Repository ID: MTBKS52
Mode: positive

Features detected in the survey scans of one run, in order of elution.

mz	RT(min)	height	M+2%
470.467	17.77	2.4e1	-
491.433	17.77	2.2e1	-
706.686	17.78	6.5e1	-
708.701	17.78	5.4e1	-
696.638	17.78	5.0e1	-
406.328	17.78	3.9e1	-
482.454	17.78	3.5e1	-
615.543	17.79	6.3e1	-
698.636	17.79	5.5e1	-
572.502	17.79	4.5e1	-
760.746	17.79	2.9e1	-
283.903	17.82	6.2e1	-
412.788	17.82	6.1e1	-
103.505	17.82	5.9e1	-
117.961	17.82	5.2e1	-
447.783	17.82	5.0e1	-
107.963	17.82	3.9e1	-
462.813	17.83	6.7e1	-
137.963	17.83	6.5e1	-
422.786	17.83	4.5e1	-
167.980	17.83	2.5e1	-
165.982	17.83	7.0e1	-
272.881	17.83	6.7e1	-
157.999	17.83	4.2e1	-
178.988	17.83	4.1e1	-
465.778	17.83	3.9e1	-
389.813	17.83	2.2e1	-
358.806	17.84	6.0e1	-
391.788	17.84	3.3e1	-
268.879	17.84	2.9e1	-
259.879	17.86	5.7e1	-
246.865	17.86	5.6e1	-
163.989	17.86	3.6e1	-
304.886	17.87	4.9e1	-
396.740	17.87	1.5e1	-
239.887	17.88	6.4e1	-
293.856	17.88	4.9e1	-
295.862	17.88	3.5e1	-
410.762	17.88	3.4e1	-
313.810	17.88	3.3e1	-
133.927	17.89	5.9e1	-
248.855	17.89	2.9e1	-
296.860	17.89	2.8e1	-
138.965	17.89	2.6e1	-
348.785	17.89	2.3e1	-
156.964	17.90	5.7e1	-
294.858	17.90	3.6e1	-
137.983	17.90	2.3e1	-
112.957	17.91	7.0e1	-
145.929	17.91	5.2e1	-
201.976	17.91	4.6e1	-
425.769	17.91	4.2e1	-
138.996	17.91	2.1e1	-
149.953	17.92	7.7e1	-
110.519	17.92	5.2e1	-
153.980	17.92	3.3e1	-
246.863	17.93	6.6e1	-
287.887	17.93	6.4e1	-
109.019	17.93	2.4e1	-
159.963	17.94	7.4e1	-
412.743	17.94	2.3e1	-
108.960	17.94	1.8e1	-
147.966	17.94	7.4e1	-
171.992	17.94	6.6e1	-
127.452	17.94	1.7e1	-
414.742	17.95	5.6e1	-
136.460	17.95	1.8e1	-
210.922	17.96	6.7e1	-
156.969	17.96	4.8e1	-
350.860	17.96	2.8e1	-
699.586	17.96	2.1e1	-
338.835	17.97	6.8e1	-
155.993	17.97	2.5e1	-
191.927	17.97	2.1e1	-
173.950	17.97	2.0e1	-
185.915	17.97	1.8e1	-
103.957	17.97	1.5e1	-
527.697	17.97	1.5e1	-
310.841	17.98	5.8e1	-
309.842	17.98	3.4e1	-
117.957	17.98	1.6e1	-
223.905	17.99	4.2e1	-
146.980	17.99	2.6e1	-
537.698	17.99	2.4e1	-
345.823	17.99	2.3e1	-
340.849	17.99	1.8e1	-
149.950	17.99	3.9e1	-
115.962	17.99	3.7e1	-
503.753	17.99	3.3e1	-
352.867	17.99	1.3e1	-
386.822	18.00	5.4e1	-
304.881	18.00	2.8e1	-
133.967	18.00	2.6e1	-
490.718	18.00	2.4e1	-
206.429	18.00	2.3e1	-
443.746	18.00	1.3e1	-
185.958	18.01	7.0e1	-
261.894	18.01	1.9e1	-
498.717	18.01	1.7e1	-
105.958	18.01	1.3e1	-
